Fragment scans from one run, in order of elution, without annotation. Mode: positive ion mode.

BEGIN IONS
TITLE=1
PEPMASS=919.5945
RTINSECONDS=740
226.9552 4
257.0988 100
258.1029 21
258.1470 7
259.0794 14
259.1054 4
260.1642 53
261.1302 22
END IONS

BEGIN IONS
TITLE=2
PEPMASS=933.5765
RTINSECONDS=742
130.9948 10
158.9671 9
191.8673 9
247.2420 9
249.0849 9
266.0734 8
267.1794 15
269.1002 14
269.1382 16
269.2012 10
270.1884 10
270.9179 8
270.9775 11
271.0795 100
271.1873 7
272.0882 16
272.1624 9
272.2039 18
273.0649 9
273.0955 28
273.1640 16
274.1786 14
274.2092 8
275.1110 7
283.1534 9
309.0118 9
528.9123 8
566.8947 16
661.3270 8
686.4393 9
700.8683 8
727.4627 9
798.4241 9
829.8215 8
866.7260 8
930.7479 9
END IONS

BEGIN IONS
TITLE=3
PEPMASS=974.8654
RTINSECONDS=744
69.9296 8
78.9037 8
79.9303 7
226.9503 26
227.2503 8
264.1039 8
294.9400 12
295.9396 7
309.0642 7
309.1344 23
311.2270 12
312.2051 8
312.3697 7
313.1680 11
313.2062 29
313.2349 21
314.2083 30
315.1048 100
315.2241 30
316.1115 11
316.2287 17
316.2585 8
316.3209 8
317.0811 7
362.9318 13
430.9184 11
432.0065 7
486.4021 8
498.8946 8
499.2638 7
686.4681 8
702.8691 16
762.5005 12
836.8688 7
906.7713 7
906.8359 11
END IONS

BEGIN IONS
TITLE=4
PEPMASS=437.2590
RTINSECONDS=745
114.8647 89
161.8878 69
165.0135 56
184.8879 56
189.9513 82
226.9505 58
326.3798 92
344.2115 66
352.1189 79
352.9781 71
366.1899 73
367.0699 64
401.1138 61
404.2359 64
410.3230 76
410.9923 79
434.2011 58
434.2716 71
435.2206 100
435.3793 66
END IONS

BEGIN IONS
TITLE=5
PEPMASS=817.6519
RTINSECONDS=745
121.0880 10
129.0053 7
150.1284 8
152.1210 9
152.9865 9
200.1228 12
257.0735 9
259.1288 7
286.1678 10
293.2454 8
321.0140 8
474.7309 7
474.7959 8
474.9345 13
481.2600 7
485.2869 18
485.7820 14
495.2930 11
531.2577 8
542.9617 11
545.8802 7
555.1278 7
559.2701 8
630.3448 8
637.3726 8
659.4814 7
683.4279 12
685.4344 100
686.4354 47
687.4384 9
697.9850 9
737.3378 9
814.4993 12
814.7059 8
815.5117 65
815.6773 8
END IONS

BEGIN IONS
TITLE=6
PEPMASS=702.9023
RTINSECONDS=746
156.9873 8
158.9648 27
159.9620 6
197.9698 6
226.9503 54
227.9526 8
280.0049 6
283.2805 6
306.1783 6
362.9244 30
363.9294 10
382.9738 7
383.1557 6
386.8969 6
395.0797 6
430.4983 6
430.9171 39
431.9236 10
439.2048 29
440.2039 9
457.5192 6
495.2665 100
499.9145 11
524.0092 6
551.3252 25
552.3325 6
563.5017 13
566.8903 10
569.3244 7
607.3934 29
663.4532 87
685.4329 7
699.3809 7
700.4568 9
700.9102 8
700.9471 6
END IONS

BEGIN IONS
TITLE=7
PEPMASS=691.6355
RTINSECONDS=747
226.9498 7
265.9630 6
292.9625 7
294.9444 7
313.2863 6
362.1713 9
369.3489 7
384.1523 7
391.3356 11
392.3084 7
409.2393 7
439.2037 13
457.8597 8
469.8491 6
495.2651 45
495.3503 7
496.2704 11
509.2579 7
551.3246 9
551.4985 12
580.9647 6
608.4050 8
622.3428 8
637.2869 9
651.9409 9
653.3126 13
654.3203 12
655.3138 9
655.4100 7
663.4509 40
664.4537 16
687.4435 51
688.4435 100
688.5331 7
689.4160 12
689.4507 27
END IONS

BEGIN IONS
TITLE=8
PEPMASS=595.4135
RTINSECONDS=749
107.0488 24
127.0401 18
143.1061 21
189.0832 21
200.9500 18
226.9475 19
231.1754 19
243.1144 20
252.8738 25
289.1511 23
305.1282 20
345.2572 18
353.1466 19
391.9425 21
392.9358 19
406.9449 19
431.7216 16
479.1067 22
486.5035 25
493.2675 18
512.0641 18
525.2825 100
542.1868 18
548.2871 17
558.2452 18
558.5453 20
572.8511 16
579.2404 18
583.2312 16
592.3478 20
592.3914 20
592.4376 17
593.2925 33
593.3894 25
593.5000 17
593.5784 17
END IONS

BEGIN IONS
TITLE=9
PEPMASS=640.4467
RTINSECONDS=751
121.1012 65
142.0584 57
158.9672 42
200.9570 50
215.0877 53
226.9543 60
233.0790 48
250.0307 42
265.9536 63
283.2627 56
305.1281 48
330.9464 45
362.9160 53
372.9217 53
378.9085 43
393.2158 42
406.9449 53
430.9083 41
459.2876 47
467.9152 47
481.2603 53
569.3123 100
570.3585 49
579.5276 50
582.8612 41
589.5039 65
598.6157 42
628.8875 51
637.1671 64
637.4111 45
637.5231 41
637.5648 41
638.4584 52
END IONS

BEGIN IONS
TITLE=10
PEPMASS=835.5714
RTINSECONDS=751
106.9479 10
135.0056 9
142.9467 9
158.1205 9
158.9667 28
173.0809 51
174.0822 10
176.9934 9
195.0026 9
198.9734 11
200.9513 9
201.1629 10
225.7742 12
226.9508 100
227.9559 10
266.0391 14
267.0351 9
270.0135 17
362.9216 17
430.9175 32
498.9027 24
499.3798 10
566.8859 33
634.8658 9
674.7284 10
685.4188 17
702.8647 28
709.3857 9
763.5156 11
765.4514 10
766.4591 10
770.8402 13
771.4930 20
772.4914 10
832.4594 16
832.5103 14
END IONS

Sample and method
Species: Pseudomonas
Instrument: maXis
Preparation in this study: Bacterial cultures extracted with ethyl acetate or methanol; LC-MS on a maXis qTOF.
Extract: methanol
Title: Pseudomonas Isolates HumanLung CF
